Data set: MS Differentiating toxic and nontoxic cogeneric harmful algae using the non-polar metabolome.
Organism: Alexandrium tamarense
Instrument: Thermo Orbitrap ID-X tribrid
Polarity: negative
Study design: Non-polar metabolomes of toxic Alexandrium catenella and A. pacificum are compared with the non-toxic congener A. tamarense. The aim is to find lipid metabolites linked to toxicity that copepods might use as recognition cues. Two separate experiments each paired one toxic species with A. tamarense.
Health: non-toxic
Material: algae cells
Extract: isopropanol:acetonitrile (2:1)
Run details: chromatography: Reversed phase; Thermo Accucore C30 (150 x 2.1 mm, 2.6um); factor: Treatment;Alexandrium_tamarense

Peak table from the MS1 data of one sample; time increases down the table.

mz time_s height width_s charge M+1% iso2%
946.549 253 1.2e5 4 1 77 -
839.555 253 9.5e4 4 - - -
838.550 253 8.7e4 3 - - -
917.573 253 8.4e4 4 1 55 -
690.531 254 1.5e5 4 1 68 -
734.467 254 1.3e5 4 1 44 -
813.490 254 1.3e5 4 1 67 -
497.025 254 8.0e4 57 - - -
348.992 254 7.2e4 6 - - -
688.477 254 3.4e5 3 1 46 -
821.542 254 2.2e5 6 - - -
830.615 254 1.4e5 4 1 67 -
1065.581 254 1.1e5 4 1 60 -
700.484 254 9.2e4 4 - - -
1231.716 254 9.1e4 4 1 73 -
873.561 254 9.0e4 4 - - -
574.483 254 8.8e4 4 - - -
701.480 255 2.9e5 4 1 45 -
345.104 255 2.5e5 16 - - -
819.484 255 2.2e5 6 - - -
610.460 255 1.0e5 4 - - -
818.487 255 8.1e4 4 - - -
701.023 255 7.6e4 15 - - -
299.099 256 4.2e5 21 - - -
832.616 256 3.6e5 5 1 52 13
675.465 256 2.4e5 4 1 50 -
697.460 256 2.1e5 4 1 48 36
495.454 256 1.6e5 4 - - -
969.524 256 1.6e5 5 1 71 -
821.467 256 3.7e5 7 1 68 -
634.505 256 3.5e5 3 1 38 -
293.176 256 3.1e5 15 - - -
933.517 256 2.6e5 4 1 57 -
789.511 256 2.4e5 4 1 55 -
248.961 256 1.4e5 6 - - -
949.497 256 1.1e5 4 1 80 -
1369.980 256 8.9e4 2 1 89 -
724.480 256 7.1e4 3 - - -
1550.087 257 2.2e5 3 1 85 53
814.532 257 1.8e5 4 - - -
383.353 257 1.5e5 10 - - -
999.534 257 1.5e5 6 1 67 -
1057.576 257 1.1e5 3 1 65 -
855.501 257 7.9e4 5 - - -
527.463 257 7.1e4 6 - - -
630.477 257 2.4e5 4 1 34 -
212.911 257 1.1e5 18 - - -
968.511 257 8.6e4 4 - - -
649.552 258 2.7e5 6 1 52 -
759.526 258 2.4e5 4 1 58 -
1287.733 258 1.8e5 5 1 55 -
806.542 258 1.7e5 3 1 43 -
1121.334 258 1.5e5 5 1 43 -
820.487 258 1.1e5 6 - - -
922.551 258 8.6e4 4 1 73 -
589.450 258 2.0e5 4 1 41 -
1041.545 258 1.4e5 9 1 92 -
656.493 258 1.2e5 4 - - -
543.047 258 8.0e4 14 - - -
611.033 258 8.0e4 17 - - -
1333.001 258 7.4e4 2 1 70 -
1423.054 259 2.2e5 3 1 72 49
236.996 259 7.2e4 34 - - -
875.530 259 9.4e4 6 - - -
515.016 259 7.7e4 24 - - -
828.540 260 1.5e5 6 1 65 -
1342.025 260 1.4e5 3 1 93 53
197.808 260 1.3e5 3 - - -
636.476 260 1.2e5 4 - - -
760.483 260 1.1e5 5 1 52 -
830.556 260 9.5e4 5 1 76 -
195.811 260 9.5e4 3 - - -
200.859 260 7.2e4 9 - - -
782.496 261 1.2e5 4 1 40 -
874.471 261 1.1e5 4 1 48 -
823.558 261 1.0e5 5 1 58 -
385.010 261 7.9e4 40 - - -
479.090 261 7.8e4 17 - - -
872.626 261 2.6e5 4 1 48 -
170.833 261 1.2e5 5 - - -
806.484 262 2.6e5 6 1 44 -
1383.016 262 2.4e5 3 1 92 56
521.470 262 9.9e4 12 - - -
356.998 262 7.9e4 11 - - -
431.016 262 7.5e4 7 - - -
675.568 262 4.5e5 5 1 43 12
933.539 262 3.0e5 6 1 73 23
749.473 262 2.9e5 3 1 48 -
869.500 262 2.5e5 4 1 69 -
785.542 262 1.7e5 5 1 43 -
483.454 262 1.2e5 4 - - -
843.560 262 8.7e4 11 - - -
835.538 263 1.5e5 3 1 48 -
774.495 263 1.5e5 4 1 61 -
1009.556 263 1.3e5 4 1 49 -
986.558 263 1.2e5 5 1 74 -
499.020 263 8.7e4 7 - - -
660.521 263 8.1e4 3 - - -
1470.012 263 4.6e5 3 1 101 61
1498.007 263 2.1e5 3 1 90 56
1347.959 263 1.8e5 4 1 118 55
832.499 263 1.3e5 4 1 57 -
852.585 263 1.3e5 4 1 51 -
1409.032 263 1.1e5 3 1 95 -
1366.979 263 7.7e4 54 - - -
764.512 264 3.6e5 4 1 39 28
743.532 264 1.6e5 4 - - -
248.961 264 1.5e5 6 - - -
971.554 264 8.5e4 4 - - -
1027.565 264 4.2e5 4 1 80 -
719.452 264 2.9e5 3 1 44 -
1260.017 264 1.1e5 3 1 92 -
721.503 264 1.1e5 4 - - -
981.487 264 1.1e5 5 1 59 -
740.547 264 9.8e4 2 - - -
1355.000 264 9.5e4 3 1 88 -
614.496 264 8.9e4 4 - - -
691.563 264 8.9e4 7 - - -
383.014 264 7.7e4 12 - - -
1286.032 265 3.9e5 6 1 86 -
589.496 265 1.6e5 3 - - -
607.458 265 1.2e5 3 - - -
784.496 265 1.1e5 2 - - -
1204.951 265 1.0e5 3 1 80 -
367.264 265 1.0e5 4 - - -
713.492 265 9.8e4 4 - - -
659.505 266 1.6e5 4 - - -
1197.912 266 1.5e5 3 1 90 -
772.522 266 1.4e5 4 - - -
642.490 266 1.3e5 4 - - -
882.683 266 9.2e4 3 - - -
1044.564 266 9.0e4 4 - - -
987.520 266 8.8e4 5 1 60 -
370.994 266 7.8e4 36 - - -
734.499 266 7.4e4 5 - - -
746.488 266 2.6e5 6 1 40 -
1185.994 266 2.4e5 4 1 86 46
770.480 266 1.3e5 3 1 63 -
910.590 266 1.1e5 6 1 72 -
1437.067 266 9.5e4 3 - - -
915.546 267 3.5e5 5 1 63 -
755.531 267 2.2e5 7 1 52 -
640.515 267 9.3e4 3 - - -
315.007 267 7.8e4 6 - - -
636.277 267 1.9e5 4 1 47 -
901.549 267 9.9e4 8 - - -
774.479 267 9.6e4 6 - - -
1043.561 267 8.2e4 8 - - -
983.533 267 7.2e4 4 - - -
1288.038 268 1.7e5 5 - - -
689.511 268 1.4e5 8 1 56 -
689.547 268 1.1e5 6 - - -
690.550 268 9.5e4 3 - - -
1372.032 268 9.1e4 5 - - -
463.022 268 7.3e4 71 - - -
1213.984 268 4.4e5 4 1 71 31
688.425 268 2.4e5 4 1 47 -
1576.094 268 1.9e5 3 1 119 52
706.435 268 1.8e5 3 - - -
1039.595 268 1.5e5 7 1 62 -
231.932 268 1.5e5 3 - - -
1570.057 268 1.3e5 3 1 90 40
801.526 268 9.5e4 2 - - -
837.529 269 4.3e5 3 1 57 44
1337.026 269 2.5e5 4 1 82 48
909.509 269 2.5e5 6 1 60 -
1075.784 269 1.6e5 2 - - -
728.514 269 1.5e5 4 1 44 -
871.465 269 1.4e5 2 - - -
765.483 269 1.4e5 4 1 44 -
1081.638 269 1.2e5 4 - - -
864.548 269 1.1e5 4 - - -
977.496 269 9.0e4 4 - - -
821.533 269 8.8e4 7 - - -
381.019 269 8.1e4 4 - - -
686.467 269 7.6e4 3 - - -
967.415 269 7.5e4 2 - - -
485.274 269 3.3e5 2 - - -
1125.680 269 1.5e5 4 1 56 -
688.448 269 1.3e5 3 1 52 -
168.836 269 8.4e4 4 - - -
1001.550 270 2.0e5 3 1 83 -
439.252 270 1.7e5 4 - - -
1080.634 270 1.0e5 4 - - -
903.636 270 7.7e4 4 - - -
703.563 270 7.3e4 4 - - -
1067.633 271 2.4e5 3 1 51 28
621.429 271 1.3e5 2 - - -
923.555 271 1.2e5 3 1 89 -
479.352 271 1.1e5 3 - - -
1386.010 271 1.0e5 3 1 70 -
1231.716 271 8.8e4 3 1 71 -
368.999 271 8.4e4 14 - - -
705.543 271 8.2e4 4 - - -
843.561 271 7.5e4 6 1 78 -
545.026 271 7.4e4 9 - - -
588.492 271 2.6e5 10 - - -
505.351 271 2.1e5 3 - - -
731.522 271 1.4e5 8 1 54 -
674.463 271 1.4e5 3 - - -
549.359 271 1.3e5 3 - - -
522.363 271 1.2e5 4 - - -
1601.161 271 1.2e5 4 1 147 -
991.581 271 1.1e5 6 - - -
1371.028 271 1.1e5 6 - - -
601.029 271 9.4e4 82 - - -
799.530 271 9.3e4 4 - - -
698.477 271 8.5e4 4 - - -
405.071 271 8.1e4 47 - - -
449.023 271 8.0e4 29 - - -
383.014 271 8.0e4 26 - - -
856.571 271 7.7e4 5 - - -
615.045 271 7.6e4 11 - - -
933.539 272 2.8e5 4 1 68 25
739.516 272 2.6e5 3 - - -
771.451 272 2.3e5 4 1 61 -
523.359 272 2.0e5 3 1 31 -
159.975 272 1.7e5 4 - - -
631.458 272 1.6e5 4 1 47 -
1393.996 272 1.5e5 2 - - -
833.523 272 1.4e5 4 1 57 -
1463.139 272 7.8e4 3 - - -
1269.950 272 1.9e5 2 1 43 -
1485.103 272 1.3e5 4 1 76 52
173.435 272 1.2e5 21 - - -
862.597 272 1.2e5 6 1 75 -
1700.256 272 1.0e5 4 1 97 65
704.547 272 8.7e4 4 - - -
816.517 272 7.9e4 4 - - -
749.569 272 7.1e4 3 - - -
293.176 273 3.6e5 7 - - -
479.091 273 8.9e4 11 - - -
369.035 273 7.6e4 33 - - -
717.579 273 7.5e4 3 - - -
213.015 273 7.3e4 5 - - -
1008.601 273 1.5e5 6 1 80 -
1271.927 273 8.9e4 3 - - -
840.582 274 2.1e5 6 1 61 -
1297.942 274 2.0e5 4 1 81 37
815.513 274 1.5e5 6 - - -
674.468 274 1.2e5 6 - - -
953.652 274 8.8e4 4 1 60 -
584.489 274 7.1e4 3 - - -
1005.524 274 1.1e5 4 1 95 -
218.989 274 7.9e4 36 - - -
633.035 274 7.6e4 11 - - -
566.478 275 1.9e5 4 1 42 -
788.545 275 1.8e5 4 1 43 73
1123.731 275 9.8e4 5 1 63 -
800.589 276 3.3e5 4 1 48 13
769.468 276 1.8e5 8 1 49 -
576.499 276 1.2e5 4 1 47 -
698.490 276 8.2e4 6 - - -
690.492 277 4.2e5 4 1 43 -
887.520 277 3.4e5 4 1 66 -
967.508 277 1.6e5 6 1 41 -
1502.087 277 1.3e5 4 1 89 -
501.036 277 8.6e4 76 - - -
351.008 277 8.5e4 9 - - -
831.501 277 7.9e4 3 - - -
483.045 277 7.7e4 23 - - -
909.517 277 1.8e5 5 1 51 -
356.998 277 8.1e4 2 - - -
949.534 277 7.2e4 3 - - -
736.483 278 2.9e5 4 1 48 -
612.476 278 1.7e5 4 1 44 -
1132.627 278 1.7e5 4 1 76 -
824.626 278 1.2e5 6 1 60 -
467.014 278 1.1e5 7 - - -
981.524 278 8.6e4 5 - - -
842.555 278 2.6e5 4 1 47 -
969.524 278 1.8e5 6 1 81 19
798.610 278 1.4e5 5 1 61 -
455.014 278 1.3e5 11 - - -
531.027 278 7.6e4 8 - - -
833.579 279 3.3e5 4 1 56 19
727.496 279 2.0e5 5 1 41 -
844.571 279 1.9e5 4 1 48 -
703.496 279 1.3e5 3 1 51 -
702.508 280 1.4e5 6 1 40 47
1094.650 280 1.3e5 4 1 88 -
803.528 280 1.1e5 4 1 74 -
742.505 280 1.1e5 3 - - -
1143.612 280 9.4e4 9 - - -
788.495 280 1.6e5 7 1 49 -
666.531 281 2.8e5 4 1 45 26
356.998 281 8.1e4 10 - - -
728.524 281 7.8e4 7 - - -
499.004 281 7.4e4 8 - - -
689.584 282 2.5e5 5 1 43 -
1074.621 282 3.8e5 7 1 73 36
1242.016 282 3.5e5 4 1 120 29
1656.163 282 2.8e5 4 1 122 71
1213.028 282 1.4e5 4 - - -
669.017 282 7.6e4 14 - - -
760.504 283 3.5e5 6 1 62 -
703.527 283 2.1e5 6 1 47 -
745.537 283 1.8e5 5 - - -
784.496 283 1.8e5 6 - - -
656.506 283 1.5e5 5 - - -
780.521 283 1.2e5 6 - - -
173.436 283 1.2e5 6 - - -
1321.035 283 1.1e5 3 - - -
1142.609 283 1.0e5 8 - - -
1817.550 283 9.7e4 3 1 73 -
1170.003 283 9.7e4 3 - - -
706.480 283 8.2e4 4 - - -
1320.033 283 7.3e4 3 - - -
673.520 283 1.6e5 6 - - -
798.511 283 1.3e5 6 1 47 -
692.547 283 1.1e5 4 1 51 -
738.418 283 1.0e5 5 - - -
748.446 283 1.0e5 5 - - -
702.440 283 8.5e4 5 - - -
1168.952 283 7.7e4 3 - - -
284.997 283 7.5e4 48 - - -
720.451 283 7.3e4 5 - - -
600.453 284 4.1e5 6 1 25 -
1097.879 284 1.7e5 4 1 77 -
630.507 284 1.5e5 6 - - -
748.514 284 1.3e5 6 - - -
896.699 284 1.1e5 4 1 49 -
628.512 284 9.5e4 5 - - -
1365.057 284 9.0e4 3 - - -
1612.136 284 8.8e4 3 - - -
408.991 284 7.6e4 41 - - -
497.433 284 7.3e4 3 - - -
649.447 284 7.2e4 4 - - -
669.436 284 2.4e5 5 1 36 -
619.019 285 7.7e4 48 - - -
1391.073 285 1.2e5 3 1 89 -
1022.629 285 7.6e4 4 1 80 -
565.047 285 7.4e4 47 - - -
351.008 286 1.1e5 9 - - -
791.526 286 8.7e4 4 - - -
745.647 286 7.7e4 4 - - -
679.020 286 7.6e4 18 - - -
867.545 287 3.8e5 5 1 52 -
514.460 287 3.2e5 5 1 34 -
1007.612 287 3.2e5 6 - - -
925.661 287 1.8e5 5 - - -
345.104 287 1.6e5 12 - - -
939.911 287 1.6e5 3 1 90 -
752.515 287 1.4e5 4 - - -
1240.021 287 9.4e4 4 1 123 -
658.508 287 8.7e4 4 - - -
609.451 287 8.0e4 4 - - -
1765.950 287 8.0e4 22 - - -
1249.942 287 7.9e4 4 - - -
1003.485 287 7.3e4 6 - - -
483.045 287 7.2e4 19 - - -
1161.977 287 1.9e5 4 1 100 -
699.476 287 1.5e5 4 - - -
244.986 287 1.1e5 42 - - -
627.465 287 9.1e4 5 - - -
823.483 287 9.1e4 6 1 45 -
935.533 287 7.3e4 4 - - -
835.538 288 4.5e5 4 1 52 18
855.537 288 4.0e5 6 1 51 16
917.544 288 3.8e5 4 1 51 17
676.484 288 3.2e5 4 - - -
789.529 288 2.1e5 4 1 50 -
923.525 288 1.8e5 6 1 46 -
745.468 288 1.6e5 5 1 43 -
709.505 288 1.5e5 4 - - -
686.477 288 1.5e5 4 1 42 39
754.464 288 1.1e5 4 - - -
704.503 288 9.1e4 6 - - -
213.015 288 8.5e4 23 - - -
432.992 288 7.8e4 9 - - -
821.500 288 7.4e4 4 - - -
924.657 288 2.7e5 5 - - -
990.602 288 1.9e5 4 1 59 -
975.956 288 1.7e5 2 1 54 -
1131.604 288 1.1e5 4 1 63 -
351.008 288 1.1e5 3 - - -
1078.682 288 8.8e4 4 - - -
551.033 288 8.8e4 16 - - -
587.013 288 8.6e4 37 - - -
651.026 288 8.6e4 64 - - -
299.099 289 4.1e5 21 - - -
843.527 289 3.5e5 3 1 58 19
820.317 289 2.2e5 4 1 40 -
684.524 289 1.7e5 6 - - -
967.508 289 1.3e5 7 - - -
529.427 289 1.2e5 4 1 49 -
769.547 289 1.0e5 9 1 42 -
991.512 289 9.7e4 5 - - -
647.051 289 8.2e4 45 - - -
531.027 289 8.1e4 32 - - -
1027.566 289 7.7e4 2 1 57 -
565.011 289 7.2e4 23 - - -
413.005 289 7.2e4 11 - - -
505.011 289 1.3e5 13 - - -
703.496 289 1.3e5 6 - - -
358.994 289 1.2e5 45 - - -
483.009 289 1.1e5 33 - - -
626.492 289 1.0e5 6 - - -
501.000 289 8.9e4 34 - - -
597.017 289 7.7e4 80 - - -
